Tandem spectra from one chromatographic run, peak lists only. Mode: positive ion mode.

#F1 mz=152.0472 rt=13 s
weak (<25%)	58.0655, 84.9597, 86.9926, 88.0041, 97.0094, 101.0251, 102.0220, 102.9480, 105.0033, 107.9598, 111.9683, 118.0348, 123.0137, 129.0201, 129.9789, 130.0167, 146.0297, 147.0310
strong (>25%)	59.0734, 100.0243, 128.0192, 152.0473

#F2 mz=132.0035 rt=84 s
weak (<25%)	56.9653, 69.0701, 71.9295, 72.0811, 77.0129, 84.9598, 88.0044, 88.0233, 89.0021, 89.9398, 90.9033, 97.0078, 97.0284, 107.9503, 108.9583, 125.9609
strong (>25%)	72.9373, 86.0965, 90.9477, 99.0032, 113.9636, 122.0192

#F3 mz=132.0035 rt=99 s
weak (<25%)	56.9652, 69.0702, 71.9295, 72.0812, 84.9598, 87.0040, 88.0042, 88.0231, 89.0020, 89.9398, 90.9030, 97.0080, 97.0284, 107.9502, 108.9582, 125.9609
strong (>25%)	72.9374, 86.0965, 90.9477, 99.0033, 113.9637, 122.0192

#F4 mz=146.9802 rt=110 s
weak (<25%)	64.9276, 81.0335, 83.0491, 84.0444, 84.9598, 88.9526, 97.0075, 105.9536, 110.0599, 111.0439, 122.0192, 123.0230, 128.0708, 129.0545, 142.0254, 146.9809
strong (>25%)	123.9643, 124.0149

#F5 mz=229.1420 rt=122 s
weak (<25%)	57.8997, 81.0701, 90.0150, 101.0598, 107.0850, 123.1167, 147.1172, 151.1120, 175.1107, 211.1308
strong (>25%)	229.1410

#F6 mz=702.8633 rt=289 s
weak (<25%)	76.0161, 179.0280, 224.0086, 253.0950, 362.9244, 375.0315
strong (>25%)	90.9767, 158.9641, 226.9512

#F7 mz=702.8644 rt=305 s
weak (<25%)	85.0290, 91.9242, 114.8630, 168.0390, 184.0718, 294.9373, 360.3168, 362.9268
strong (>25%)	90.9766, 158.9641, 226.9514

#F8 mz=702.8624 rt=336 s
weak (<25%)	106.0749, 148.8367, 180.0219, 184.0741, 184.9298, 208.1613, 226.9723, 245.7935, 362.9268, 384.8008, 501.6540
strong (>25%)	90.9766, 158.9639, 226.9515

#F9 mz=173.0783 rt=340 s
weak (<25%)	64.9780, 71.0040, 90.9766, 130.0608
strong (>25%)	173.0783

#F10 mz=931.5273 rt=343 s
weak (<25%)	59.9559, 75.1004, 77.1080, 81.0700, 86.0966, 205.1894, 266.1151, 334.2927, 603.0364
strong (>25%)	146.9817, 286.9901

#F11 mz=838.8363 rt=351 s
weak (<25%)	67.0545, 81.0700, 86.0965, 124.9999, 185.0769, 227.9557, 294.9382, 362.9264, 430.9143, 597.4833
strong (>25%)	90.9766, 146.9818, 158.9642, 184.0734, 226.9516

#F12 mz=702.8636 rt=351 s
weak (<25%)	86.0965, 184.0733, 227.9552, 294.9383, 362.9267, 430.9160
strong (>25%)	90.9766, 158.9641, 226.9516

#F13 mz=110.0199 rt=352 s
weak (<25%)	69.0450, 72.9373, 77.9988, 86.0064, 88.0042, 90.9477, 96.0093, 97.0095
strong (>25%)	87.0041

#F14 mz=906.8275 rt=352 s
weak (<25%)	86.0966, 146.9817, 283.0188, 286.9893, 362.9264, 430.9139
strong (>25%)	90.9766, 158.9641, 226.9516

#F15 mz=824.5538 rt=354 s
weak (<25%)	57.0702, 67.0548, 71.0732, 71.0858, 81.0702, 85.1011, 91.9248, 95.0857, 109.1016, 158.9645, 185.0767, 226.9521, 292.1425, 415.8310, 642.5107, 765.4800
strong (>25%)	86.0965, 146.9818, 162.9557, 184.0733

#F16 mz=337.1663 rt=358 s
weak (<25%)	90.9767, 170.9948, 171.0319, 185.0105, 185.0781, 188.8801, 201.0045, 203.0209, 218.8674, 239.0582, 291.8768, 308.9007
strong (>25%)	80.9480, 174.9899, 184.0736, 189.0056, 206.8922, 225.0425, 232.8703, 272.8649, 290.8757, 337.1669

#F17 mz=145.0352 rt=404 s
weak (<25%)	56.9652, 62.9294, 71.0493, 81.0336, 85.0284, 97.0076, 98.0964, 99.0440, 102.9702, 103.9555, 118.9675, 120.9808, 127.0388
strong (>25%)	84.9597, 121.9661, 122.0192

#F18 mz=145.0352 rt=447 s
weak (<25%)	56.9652, 71.0494, 81.0335, 83.0128, 85.0284, 85.9631, 97.0076, 120.9808, 121.9662, 127.0389
strong (>25%)	84.9598, 99.0440, 102.9702, 122.0192

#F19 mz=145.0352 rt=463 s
weak (<25%)	56.9652, 71.0494, 81.0336, 83.0129, 85.0285, 85.9631, 97.0076, 120.9808, 121.9661, 127.0389
strong (>25%)	84.9597, 99.0440, 102.9702, 122.0192

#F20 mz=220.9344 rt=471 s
weak (<25%)	53.9344, 56.0238, 66.9012, 73.1033, 84.9598, 119.0837, 126.0606, 174.9853, 196.9403, 198.0002
strong (>25%)	90.9766

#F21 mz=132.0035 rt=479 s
weak (<25%)	69.0703, 71.9294, 77.0129, 84.9597, 87.0040, 88.0041, 88.0230, 89.0020, 89.9398, 90.9032, 97.0080, 97.0285, 98.0071, 107.9504, 108.9582, 125.9609
strong (>25%)	72.9373, 86.0965, 90.9477, 99.0032, 113.9637, 122.0192

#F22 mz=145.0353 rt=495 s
weak (<25%)	56.9653, 71.0495, 81.0337, 83.0128, 85.0285, 85.9632, 97.0076, 120.9809, 121.9662, 127.0390, 135.0077
strong (>25%)	84.9598, 99.0441, 102.9703, 122.0193

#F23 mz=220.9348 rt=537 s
weak (<25%)	68.9908, 84.9597, 109.1005, 174.9849, 196.9399
strong (>25%)	90.9767

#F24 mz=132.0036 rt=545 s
weak (<25%)	56.9652, 69.0701, 71.9295, 72.0812, 79.0181, 84.9598, 87.0042, 88.0043, 88.0232, 89.0021, 89.9400, 97.0083, 97.0285, 107.9504, 108.9583, 125.9609
strong (>25%)	72.9374, 86.0965, 90.9477, 99.0033, 113.9637, 122.0192

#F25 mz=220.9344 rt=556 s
weak (<25%)	75.1073, 144.9214, 145.9253, 174.9845, 196.9391, 198.0017
strong (>25%)	90.9766
